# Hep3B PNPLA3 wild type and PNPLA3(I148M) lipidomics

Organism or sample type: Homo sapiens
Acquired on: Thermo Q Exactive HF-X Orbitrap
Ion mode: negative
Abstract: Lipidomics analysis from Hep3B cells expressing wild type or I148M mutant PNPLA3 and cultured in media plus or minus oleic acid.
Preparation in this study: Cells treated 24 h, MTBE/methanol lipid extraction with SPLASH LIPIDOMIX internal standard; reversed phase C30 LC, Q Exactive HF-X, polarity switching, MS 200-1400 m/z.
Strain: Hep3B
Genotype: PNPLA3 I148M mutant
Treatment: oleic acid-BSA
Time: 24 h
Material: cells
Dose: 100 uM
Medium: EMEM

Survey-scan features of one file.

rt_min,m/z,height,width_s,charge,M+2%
13.15,704.5234,1.2e5,8,-,-
13.15,866.5840,7.0e4,11,-,-
13.15,702.5875,6.5e4,22,-,-
13.15,294.1791,6.5e4,26,-,-
13.15,764.5241,4.9e4,18,-,-
13.17,777.6106,2.9e5,11,-,-
13.17,214.5262,1.4e5,9,-,-
13.17,1591.1719,1.2e5,12,1,-
13.17,1597.1202,9.8e4,12,-,-
13.17,583.5308,8.1e4,8,-,-
13.17,944.5726,5.8e4,20,-,-
13.17,874.5038,5.2e4,11,-,-
13.19,439.4155,1.9e5,82,-,-
13.19,960.5510,1.6e5,20,1,-
13.19,827.5644,1.5e5,10,-,-
13.19,775.5931,1.1e5,11,-,-
13.19,838.5974,9.7e4,12,-,-
13.19,925.5981,8.0e4,46,-,-
13.19,874.5706,7.7e4,24,-,-
13.19,727.5283,6.3e4,8,-,-
13.19,1618.1921,6.3e4,13,-,-
13.19,207.6480,5.7e4,19,-,-
13.19,705.5275,5.1e4,5,-,-
13.20,966.5659,2.2e5,27,-,-
13.20,904.5277,6.1e4,8,-,-
13.20,297.1621,5.9e4,12,-,-
13.20,219.8783,5.4e4,24,-,-
13.20,239.0922,4.7e4,33,-,-
13.22,946.5010,9.5e4,20,1,-
13.22,831.0382,7.9e4,5,-,-
13.22,1533.0909,7.3e4,9,-,-
13.22,411.3840,7.3e4,15,-,-
13.22,825.6342,6.1e4,21,-,-
13.22,882.5469,5.8e4,11,-,-
13.22,645.1504,4.6e4,19,-,-
13.23,878.5136,3.3e5,19,-,-
13.23,483.4418,8.8e4,54,-,-
13.23,934.5343,8.1e4,23,-,-
13.23,1503.1195,7.9e4,12,-,-
13.23,523.5096,7.0e4,61,-,-
13.23,555.4981,4.8e4,53,-,-
13.23,839.6067,4.6e4,19,-,-
13.25,742.4615,1.5e5,11,-,-
13.25,940.5497,1.1e5,29,-,-
13.25,1530.1375,1.1e5,11,-,-
13.25,940.4849,1.0e5,17,1,-
13.25,1596.1186,8.3e4,11,-,-
13.25,203.0597,7.9e4,78,-,-
13.25,863.5648,7.1e4,11,-,-
13.25,795.5539,6.3e4,6,-,-
13.25,968.5719,5.5e4,17,-,-
13.25,748.5703,4.6e4,4,-,-
13.26,750.5454,2.8e5,10,1,-
13.26,1379.8416,2.5e5,8,1,39
13.26,742.6194,1.9e5,11,1,-
13.26,742.4772,1.3e5,4,-,-
13.26,1486.0825,8.8e4,7,1,-
13.26,511.4732,5.9e4,17,-,-
13.26,841.6263,4.8e4,16,-,-
13.26,1045.8596,4.2e4,8,-,-
13.26,242.1759,4.1e4,49,-,-
13.28,879.5166,1.8e5,16,-,-
13.28,742.6005,1.5e5,7,-,-
13.28,736.6774,7.6e4,8,-,-
13.28,748.4742,6.4e4,9,-,-
13.28,924.5127,5.2e4,13,-,-
13.28,1035.5569,4.8e4,20,-,-
13.29,285.2071,4.1e4,46,-,-
13.29,799.5293,3.7e4,5,-,-
13.31,840.5752,2.0e5,12,1,-
13.31,1192.7563,1.9e5,6,1,31
13.31,915.5990,1.6e5,6,1,-
13.31,786.5289,1.5e5,47,-,-
13.31,760.5146,1.3e5,32,1,-
13.31,839.5618,1.1e5,19,-,-
13.31,1480.8890,9.4e4,6,1,52
13.31,214.5211,9.3e4,17,-,-
13.31,241.9960,8.2e4,15,-,-
13.31,271.2278,5.7e4,19,-,-
13.31,426.4035,5.0e4,13,-,-
13.31,1002.5200,4.2e4,13,-,-
13.32,853.6439,1.4e5,19,-,-
13.32,801.5690,1.4e5,11,-,-
13.32,967.5689,1.2e5,25,-,-
13.32,901.5857,7.3e4,10,-,-
13.32,914.5526,5.9e4,20,-,-
13.32,1014.4870,4.2e4,15,-,-
13.32,982.5376,4.0e4,15,-,-
13.34,804.6445,4.7e4,11,-,-
13.34,860.5913,4.3e4,8,-,-
13.34,724.5310,4.3e4,10,-,-
13.35,800.5601,8.5e4,10,-,-
13.35,846.5474,4.1e4,13,-,-
13.37,957.5691,1.8e5,6,1,-
13.37,795.6343,9.5e4,18,-,-
13.37,843.5931,9.5e4,20,-,-
13.37,822.5273,6.0e4,10,-,-
13.37,686.5734,5.6e4,6,-,-
13.37,1076.4600,4.0e4,5,-,-
13.38,862.5973,1.5e5,17,1,-
13.38,1025.5562,5.7e4,6,-,-
13.38,622.5413,5.1e4,5,-,-
13.38,690.5291,4.9e4,4,-,-
13.38,657.4748,4.1e4,20,-,-
13.39,777.6374,1.8e5,12,1,-
13.39,803.6258,1.4e5,13,-,-
13.39,1034.5533,8.6e4,23,-,-
13.39,811.5793,8.4e4,29,1,-
13.39,873.6693,6.2e4,11,1,-
13.39,1008.5379,4.7e4,22,-,-
13.39,230.9858,4.4e4,23,-,-
13.39,1096.5232,4.2e4,15,-,-
13.39,1102.5408,4.2e4,17,-,-
13.39,243.1601,4.0e4,11,-,-
13.41,794.6318,3.4e5,19,-,-
13.41,842.5328,1.7e5,7,1,22
13.41,271.0160,8.7e4,20,-,-
13.41,842.5894,8.6e4,17,-,-
13.41,859.5849,7.5e4,14,-,-
13.41,1277.8093,6.1e4,6,-,-
13.41,910.5200,5.1e4,8,-,-
13.42,791.6182,6.5e4,22,-,-
13.42,1104.7425,4.9e4,5,-,-
13.42,221.8784,4.2e4,6,-,-
13.44,666.5102,9.3e4,73,-,-
13.45,214.1345,1.5e5,164,-,-
13.45,1218.7333,6.7e4,7,1,-
13.45,378.9183,4.9e4,18,-,-
13.47,1353.8252,3.0e5,7,1,36
13.47,629.4438,4.2e4,12,-,-
13.48,781.5586,3.1e5,8,1,-
13.48,1421.8110,4.3e4,7,1,-
13.50,244.9852,1.3e5,81,-,-
13.50,1030.7040,6.7e4,7,1,-
13.50,1166.7450,3.9e4,6,-,-
13.51,861.5648,4.0e4,7,-,-
13.53,1078.7262,6.8e4,6,-,-
13.53,723.4887,4.8e4,9,-,-
13.53,904.6199,4.7e4,8,-,-
13.54,704.5236,1.7e5,8,1,-
13.54,1192.7129,9.6e4,6,1,-
13.54,280.9829,6.2e4,74,-,-
13.54,655.4972,4.7e4,8,-,-
13.54,250.9644,4.0e4,18,-,-
13.56,212.9788,2.8e5,86,-,-
13.56,860.5598,8.7e4,6,-,-
13.57,674.5131,2.1e5,9,1,-
13.57,1079.7310,5.3e4,7,-,-
13.59,877.5824,1.1e5,6,1,-
13.60,862.5579,1.4e5,10,1,-
13.60,892.5316,7.2e4,11,1,-
13.60,930.5430,4.1e4,7,-,-
13.62,915.5978,2.4e5,7,1,-
13.62,824.5424,2.4e5,11,1,-
13.62,841.6483,1.4e5,20,1,-
13.62,610.5409,3.5e4,5,-,-
13.63,866.5159,1.3e5,10,-,-
13.63,941.6110,9.6e4,5,1,-
13.63,1554.1443,4.8e4,8,-,-
13.63,928.4863,4.2e4,7,-,-
13.63,730.1783,3.6e4,8,-,-
13.65,860.5465,1.5e5,6,1,-
13.65,912.5956,1.2e5,22,-,-
13.65,966.5010,1.1e5,7,1,-
13.65,636.5190,8.7e4,7,-,-
13.65,860.4974,8.0e4,10,1,-
13.65,687.5222,5.6e4,10,-,-
13.65,482.3357,5.1e4,23,-,-
13.65,1526.1125,4.0e4,4,-,-
13.65,1016.5366,3.7e4,23,-,-
13.66,904.5304,3.3e5,7,1,15
13.66,1538.1180,1.2e5,6,1,44
13.66,214.5255,7.8e4,8,-,-
13.66,859.6197,7.7e4,13,-,-
13.66,934.5008,5.7e4,7,-,-
13.66,486.9968,4.4e4,45,-,-
13.66,409.3110,4.2e4,13,-,-
13.66,845.6578,3.9e4,18,-,-
13.66,1504.1299,3.9e4,9,-,-
13.68,898.5151,2.0e5,9,1,-
13.68,972.5181,1.4e5,8,1,-
13.68,1464.8927,1.1e5,8,1,-
13.68,882.5443,1.0e5,7,1,-
13.68,867.5177,8.4e4,8,-,-
13.68,1500.1018,8.1e4,6,1,-
13.68,454.4347,7.7e4,47,-,-
13.68,1542.1473,7.6e4,9,1,-
13.68,1244.7509,7.6e4,8,1,-
13.68,397.3686,7.2e4,48,-,-
13.68,1022.5533,6.6e4,21,-,-
13.68,950.6098,6.1e4,20,-,-
13.68,774.8035,5.8e4,7,-,-
13.68,762.3827,5.7e4,7,-,-
13.68,920.5027,4.1e4,8,-,-
13.68,835.5804,3.6e4,21,-,-
13.69,948.5506,8.7e4,13,-,-
13.69,852.5165,8.4e4,6,-,-
13.69,768.9341,6.5e4,7,-,-
13.69,1034.4865,5.5e4,10,-,-
13.69,215.1284,4.5e4,30,-,-
